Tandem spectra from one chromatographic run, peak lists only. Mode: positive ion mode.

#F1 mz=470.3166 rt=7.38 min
89.059 101
133.085 63
177.112 58
188.108 42
219.207 48
239.237 140
283.262 1000
284.266 164
322.312 46
470.315 104

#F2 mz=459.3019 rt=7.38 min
85.102 45
87.047 49
89.059 149
133.084 212
177.110 79
239.239 50
283.262 1000
284.268 247
310.198 41
457.350 117

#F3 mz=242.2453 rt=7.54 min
84.080 366
85.100 1000
163.142 479
180.175 324
207.030 282
207.143 338
218.979 296

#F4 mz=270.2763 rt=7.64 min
85.101 83
97.098 32
135.121 38
183.113 32
201.204 30
251.164 27
270.278 1000

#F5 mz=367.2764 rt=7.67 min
132.100 60
149.133 49
161.134 54
229.172 47
261.215 63
273.217 72
347.172 47
365.175 76
365.283 51
367.280 1000

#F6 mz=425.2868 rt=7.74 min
87.048 39
135.120 32
137.131 36
173.095 35
189.923 33
194.982 38
297.211 36
397.246 62
418.805 54
425.286 1000

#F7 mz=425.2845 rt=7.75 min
87.044 52
239.199 40
253.120 55
271.242 52
305.277 45
368.186 48
392.295 40
397.250 60
423.137 50
425.284 1000

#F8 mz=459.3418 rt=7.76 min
89.057 101
93.067 65
165.088 253
170.201 44
309.277 1000
310.282 271
414.330 49
441.331 108
456.326 49
457.322 75

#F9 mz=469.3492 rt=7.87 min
126.023 57
171.137 70
227.202 59
249.263 59
289.291 104
342.291 64
367.283 62
467.331 69
467.394 83
469.351 1000

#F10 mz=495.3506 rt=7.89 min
89.059 238
133.085 185
177.113 158
221.138 46
311.294 1000
312.296 212
313.297 40

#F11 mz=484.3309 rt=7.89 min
89.058 83
95.084 61
133.088 76
177.109 47
199.124 92
267.262 126
311.293 1000
312.299 171
313.292 58
481.340 119

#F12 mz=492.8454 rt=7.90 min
89.059 184
133.086 209
177.109 76
297.278 88
298.278 42
311.294 1000
312.296 167

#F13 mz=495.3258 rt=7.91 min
87.043 50
89.059 206
133.085 243
177.109 127
311.294 1000
312.297 160
495.322 753

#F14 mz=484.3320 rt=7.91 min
89.060 175
95.085 45
133.085 98
166.093 87
177.110 102
267.271 124
311.294 1000
312.297 214
481.348 102
482.363 56

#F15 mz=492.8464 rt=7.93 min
89.058 146
133.084 178
177.107 97
267.267 67
311.295 1000
312.293 86

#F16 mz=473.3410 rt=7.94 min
89.058 109
133.086 223
177.117 45
221.134 55
311.294 1000
312.300 202
471.330 49

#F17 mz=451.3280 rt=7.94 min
89.059 85
98.983 115
109.098 82
133.087 113
171.131 98
177.110 82
221.137 68
267.267 93
311.292 1000
312.292 203

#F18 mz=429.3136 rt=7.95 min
89.058 356
95.086 85
123.115 82
133.090 172
171.137 153
177.112 131
177.169 77
227.198 189
311.294 1000
312.301 138

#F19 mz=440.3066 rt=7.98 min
89.059 679
95.083 786
121.064 571
125.902 857
155.975 428
163.150 500
185.096 571
267.264 518
281.235 518
311.290 1000

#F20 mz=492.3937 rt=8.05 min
83.086 113
157.121 64
209.109 60
283.254 86
298.256 60
311.294 1000
312.274 58
312.299 117
445.296 69
490.429 60

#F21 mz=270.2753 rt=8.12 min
81.071 75
252.268 75
270.278 1000

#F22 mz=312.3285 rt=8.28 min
86.105 59
116.108 51
117.070 44
143.100 65
147.048 58
269.205 51
270.283 49
271.291 44
308.912 58
312.325 1000

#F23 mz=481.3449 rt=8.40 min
85.029 68
87.045 162
116.078 81
147.102 63
151.143 71
235.131 73
312.301 88
461.358 63
479.249 63
481.351 1000

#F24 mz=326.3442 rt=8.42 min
106.071 84
141.093 84
149.141 144
184.198 78
186.224 198
267.263 90
284.294 1000
285.290 174
310.301 135
324.328 144

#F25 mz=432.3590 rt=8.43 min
85.092 112
98.982 1000
116.993 109
151.068 134
191.105 606
192.107 179
194.992 115
394.375 106
414.345 179
432.359 380

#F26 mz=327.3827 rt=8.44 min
133.104 105
145.103 136
186.222 154
187.221 87
195.125 105
229.194 160
269.183 190
284.292 1000
285.300 286
327.378 671

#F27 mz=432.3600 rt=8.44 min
98.984 1000
151.075 213
164.083 355
189.091 107
191.107 500
194.996 155
197.011 112
229.003 102
430.273 95
432.358 397

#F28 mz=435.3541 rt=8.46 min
98.984 1000
116.991 143
135.083 72
150.072 86
164.082 57
191.111 109
192.109 107
199.008 55
433.290 164
433.359 103

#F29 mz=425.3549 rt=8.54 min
109.100 103
111.043 65
159.117 67
182.107 54
265.190 51
318.035 72
354.248 49
400.400 49
416.390 67
425.361 1000

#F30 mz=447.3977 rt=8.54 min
89.058 642
107.070 145
133.084 497
169.202 136
195.119 775
295.214 127
311.294 222
399.246 123
445.242 364
447.402 1000

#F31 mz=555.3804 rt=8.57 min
117.091 63
175.137 37
297.278 46
414.833 35
535.465 41
552.402 47
552.489 39
553.404 60
553.472 36
555.387 1000

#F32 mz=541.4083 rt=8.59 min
131.082 46
145.082 41
151.079 41
233.170 62
259.157 39
282.278 42
283.261 65
539.395 76
539.446 53
541.410 1000

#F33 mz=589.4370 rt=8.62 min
115.109 208
117.090 288
227.199 901
228.201 178
233.178 146
310.309 172
311.293 1000
312.294 152
586.047 169
587.416 183

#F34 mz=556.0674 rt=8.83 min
87.044 41
97.102 43
115.077 63
121.100 43
175.132 49
227.207 42
303.228 46
553.407 1000
554.414 423

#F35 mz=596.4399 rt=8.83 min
87.043 717
117.054 1000
165.093 522
227.204 815
234.176 641
310.307 533
311.320 620
371.238 598
593.587 598
594.611 663

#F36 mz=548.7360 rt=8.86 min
108.086 119
111.042 96
117.090 308
157.120 185
175.130 1000
227.210 205
233.174 195
311.291 414
545.382 113
546.176 103

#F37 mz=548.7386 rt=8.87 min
117.092 551
146.109 256
166.125 190
166.141 180
175.130 1000
176.137 357
195.146 187
199.171 180
233.170 371
546.571 266

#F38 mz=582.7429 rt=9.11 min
117.092 264
225.931 135
227.195 204
372.221 160
488.412 120
536.534 126
569.454 126
579.392 157
580.389 1000
580.892 821

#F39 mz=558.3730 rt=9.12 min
87.045 985
124.087 1000
125.082 477
135.076 507
163.034 642
227.204 806
285.241 522
313.273 687
537.468 537
555.510 522

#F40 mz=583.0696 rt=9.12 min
117.089 252
175.134 112
200.123 120
310.311 99
354.238 95
558.012 219
580.385 1000
580.544 140
580.893 415
581.395 241

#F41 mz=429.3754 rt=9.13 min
137.091 105
165.089 798
167.070 245
191.109 290
203.109 105
204.766 211
311.295 108
427.303 475
427.346 101
429.375 1000

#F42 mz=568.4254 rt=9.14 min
281.295 208
282.279 1000
283.283 168
299.306 139
309.325 146
310.310 920
311.314 327
327.340 158
565.569 607
566.572 398

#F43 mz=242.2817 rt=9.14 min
201.109 36
205.161 58
242.283 1000

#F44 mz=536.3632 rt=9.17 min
87.042 187
227.200 232
235.166 154
238.250 166
251.044 158
255.234 174
262.255 183
281.281 340
282.275 1000
331.073 145

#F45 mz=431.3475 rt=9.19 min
98.945 58
98.984 1000
139.074 97
151.070 64
163.113 123
165.048 125
167.069 218
267.177 107
429.384 97
431.349 433

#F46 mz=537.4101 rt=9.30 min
87.043 34
101.074 18
255.232 20
268.261 23
281.297 48
282.279 191
283.279 22
284.287 28
299.307 30
537.413 1000

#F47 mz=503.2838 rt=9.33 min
145.100 104
243.082 92
257.113 83
429.345 95
455.409 86
483.297 119
500.416 248
501.341 208
501.421 101
503.280 1000

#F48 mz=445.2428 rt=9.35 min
121.100 63
149.036 66
153.118 56
227.208 93
340.933 91
346.280 68
418.375 56
443.294 311
443.328 323
445.240 1000

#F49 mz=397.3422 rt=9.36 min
131.147 188
228.229 453
284.299 197
339.165 171
350.255 188
397.346 1000

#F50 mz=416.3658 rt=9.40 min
119.084 99
137.059 79
150.066 222
151.075 663
177.095 153
178.091 89
191.109 281
344.138 101
414.302 128
416.365 1000

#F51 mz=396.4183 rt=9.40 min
163.144 57
177.159 59
187.147 63
213.165 50
247.149 83
273.224 50
295.192 65
379.311 50
394.214 63
396.423 1000

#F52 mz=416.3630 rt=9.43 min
150.068 45
151.075 601
152.076 50
177.090 72
191.106 91
191.191 39
205.122 100
206.120 47
414.317 73
416.364 1000

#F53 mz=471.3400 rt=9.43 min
85.103 79
104.991 172
209.074 61
259.165 50
273.197 70
412.336 99
469.352 56
471.334 1000

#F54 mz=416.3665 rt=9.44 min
95.086 48
108.064 51
150.066 79
151.074 659
154.172 46
177.089 57
191.107 84
192.110 82
205.121 55
416.365 1000

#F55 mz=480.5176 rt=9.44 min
81.069 57
89.062 78
98.984 214
103.114 76
175.135 54
233.168 61
243.158 72
437.361 102
441.373 59
480.513 1000

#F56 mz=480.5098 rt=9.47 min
87.044 77
98.985 103
111.113 40
133.083 75
191.065 52
333.147 64
437.367 35
477.366 40
477.440 36
480.513 1000

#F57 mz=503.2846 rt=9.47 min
87.045 93
115.111 76
287.192 96
413.289 73
426.336 116
457.274 159
501.335 146
501.433 86
503.280 1000

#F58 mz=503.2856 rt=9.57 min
163.074 92
219.140 60
308.223 57
358.258 60
415.228 57
457.271 186
458.307 80
465.983 60
501.385 63
503.283 1000

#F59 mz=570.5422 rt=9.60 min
83.084 123
142.085 107
266.285 233
284.290 417
293.325 110
510.501 175
552.535 560
553.550 240
568.398 172
570.549 1000

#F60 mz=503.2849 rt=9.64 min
97.058 100
183.069 73
220.180 70
250.251 67
399.168 76
418.016 100
457.260 141
501.339 343
501.425 79
503.281 1000

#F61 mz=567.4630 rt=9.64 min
282.279 532
284.294 275
285.308 221
300.293 234
309.326 261
310.305 626
534.524 248
552.537 1000
565.568 342
567.458 986

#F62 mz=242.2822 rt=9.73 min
85.102 102
113.129 31
242.283 1000

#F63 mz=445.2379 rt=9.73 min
165.161 41
167.097 46
179.103 41
205.125 42
382.345 37
399.256 53
430.093 53
443.263 42
443.324 247
445.243 1000

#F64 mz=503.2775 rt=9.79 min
87.045 66
125.077 69
309.318 95
399.240 72
442.413 83
457.286 124
458.287 75
501.338 109
501.374 78
503.284 1000

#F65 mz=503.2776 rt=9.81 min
89.059 96
168.068 69
291.220 69
321.231 82
417.283 103
457.269 85
477.415 72
501.336 138
501.379 125
503.278 1000

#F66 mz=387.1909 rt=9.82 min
87.040 290
135.967 149
148.922 246
293.210 193
331.170 272
341.188 193
371.222 193
381.721 149
385.259 1000
385.325 184

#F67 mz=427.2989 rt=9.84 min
90.970 69
96.094 91
118.087 51
151.095 85
165.092 160
172.124 69
265.254 77
301.295 109
425.252 59
427.300 1000

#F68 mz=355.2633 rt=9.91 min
119.068 448
133.100 466
135.114 897
147.117 845
159.114 862
170.154 534
181.120 776
213.163 534
235.178 1000
308.872 483

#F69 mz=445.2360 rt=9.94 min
153.133 59
341.179 85
357.179 42
385.352 45
399.233 80
442.399 56
442.688 56
443.301 202
443.349 286
445.241 1000

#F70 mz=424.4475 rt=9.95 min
85.097 550
152.994 500
161.130 650
308.247 625
363.176 550
397.286 550
405.331 525
422.203 750
422.345 975
422.818 1000

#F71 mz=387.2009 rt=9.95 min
135.117 300
341.195 733
384.313 283
385.253 1000
385.331 567
385.381 500
385.432 500

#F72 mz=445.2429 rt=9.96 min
189.100 38
203.178 46
354.252 49
399.234 216
442.725 53
443.041 40
443.135 44
443.297 155
443.336 258
445.241 1000

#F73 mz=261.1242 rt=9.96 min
95.086 1000
97.062 593

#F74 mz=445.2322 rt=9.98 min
141.124 241
187.035 214
341.195 262
343.200 172
399.218 290
399.252 496
400.174 255
443.302 862
443.334 1000
443.371 310

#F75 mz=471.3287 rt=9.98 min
99.121 93
121.026 55
180.120 76
283.171 50
404.301 67
468.398 50
468.444 64
469.226 69
469.304 121
471.335 1000

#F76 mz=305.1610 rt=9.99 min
121.030 365
303.143 1000
303.177 270
303.311 460

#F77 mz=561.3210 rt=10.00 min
124.086 210
147.084 62
327.334 85
515.320 94
533.333 68
558.450 60
559.063 58
559.380 653
559.514 60
561.326 1000

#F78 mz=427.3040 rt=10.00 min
149.093 77
165.100 89
219.141 71
226.051 89
380.319 98
382.304 74
424.448 295
425.285 86
425.457 151
427.302 1000

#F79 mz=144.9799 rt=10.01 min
100.112 44
121.966 1000
131.961 309
144.981 300

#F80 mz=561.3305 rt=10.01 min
127.064 84
264.270 100
282.276 85
310.121 53
458.280 53
515.325 167
559.328 115
559.382 1000
559.516 100
561.323 991

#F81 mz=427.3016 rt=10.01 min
137.100 75
147.116 72
189.098 67
256.246 57
312.266 65
388.162 92
424.450 144
425.356 57
425.463 75
427.303 1000

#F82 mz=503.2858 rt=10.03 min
325.325 41
393.198 48
399.239 43
411.252 37
457.282 80
501.182 33
501.331 65
501.380 80
503.283 1000

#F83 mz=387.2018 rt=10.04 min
125.061 56
181.080 42
214.054 50
325.332 32
339.279 58
341.211 54
342.195 48
385.257 292
385.344 44
387.197 1000

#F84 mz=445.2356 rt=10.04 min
165.090 50
262.162 90
354.230 52
399.231 130
442.344 36
443.233 40
443.269 66
443.328 468
443.437 86
445.240 1000

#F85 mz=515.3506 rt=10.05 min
200.171 67
307.204 76
426.401 71
444.284 64
469.312 98
512.473 62
512.513 67
513.307 98
513.396 131
515.356 1000

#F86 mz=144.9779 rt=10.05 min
109.899 43
121.941 53
121.965 1000
123.960 96
131.963 183
144.980 181

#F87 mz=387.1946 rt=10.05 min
133.087 42
283.150 46
292.207 42
341.198 135
342.197 59
385.258 263
385.346 36
387.197 1000

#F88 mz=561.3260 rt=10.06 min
144.098 58
171.137 65
457.271 60
469.305 75
515.325 126
516.322 52
558.441 57
559.384 1000
559.517 57
561.325 832

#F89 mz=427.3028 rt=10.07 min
165.086 36
191.140 64
219.095 76
357.245 62
380.390 51
425.376 40
427.304 1000

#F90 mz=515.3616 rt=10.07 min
147.079 35
232.174 34
283.239 52
311.290 37
459.295 58
469.325 67
512.449 38
513.394 55
513.493 64
515.359 1000

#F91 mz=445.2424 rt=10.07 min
213.105 51
357.184 36
399.243 199
427.214 34
427.364 43
442.285 39
442.364 34
443.294 188
443.331 388
445.239 1000

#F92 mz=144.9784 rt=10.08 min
121.964 1000
122.969 76
131.959 115
132.964 40
144.981 422

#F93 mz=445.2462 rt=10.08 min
151.064 36
342.196 38
356.972 60
399.204 80
399.236 184
441.506 33
443.305 195
443.334 151
443.411 31
445.240 1000

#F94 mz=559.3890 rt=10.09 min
87.049 1000
89.057 842
98.099 921
131.071 684
370.231 658
473.263 658
536.364 711
556.521 737
557.366 947
557.412 711

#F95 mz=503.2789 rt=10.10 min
191.139 46
299.311 52
348.292 64
421.210 49
445.242 52
457.118 61
501.334 72
501.378 66
501.408 51
503.284 1000

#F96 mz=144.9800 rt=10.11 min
121.965 1000
131.960 134
144.981 197

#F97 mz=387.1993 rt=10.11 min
83.082 60
98.103 62
132.061 73
149.133 71
283.149 39
341.194 220
385.149 48
385.212 56
385.257 208
387.198 1000

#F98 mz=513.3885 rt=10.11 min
147.038 793
229.245 380
254.241 467
283.261 761
312.297 359
469.303 370
510.212 533
510.393 424
511.275 685
513.382 1000

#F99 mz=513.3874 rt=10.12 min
147.040 246
159.853 133
169.083 133
287.108 200
311.287 200
412.334 144
469.395 138
510.247 185
510.376 185
513.388 1000

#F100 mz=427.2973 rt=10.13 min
149.096 46
333.070 37
357.150 42
424.980 39
425.328 76
427.302 1000

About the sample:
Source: Homo sapiens
Mass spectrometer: maXis
Preparation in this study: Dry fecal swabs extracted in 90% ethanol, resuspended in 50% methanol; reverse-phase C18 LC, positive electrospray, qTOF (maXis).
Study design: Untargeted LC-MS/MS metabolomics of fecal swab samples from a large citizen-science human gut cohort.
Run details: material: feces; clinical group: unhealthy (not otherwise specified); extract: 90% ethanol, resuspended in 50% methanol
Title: AmericanGut3K dataset
Keywords: Fecal
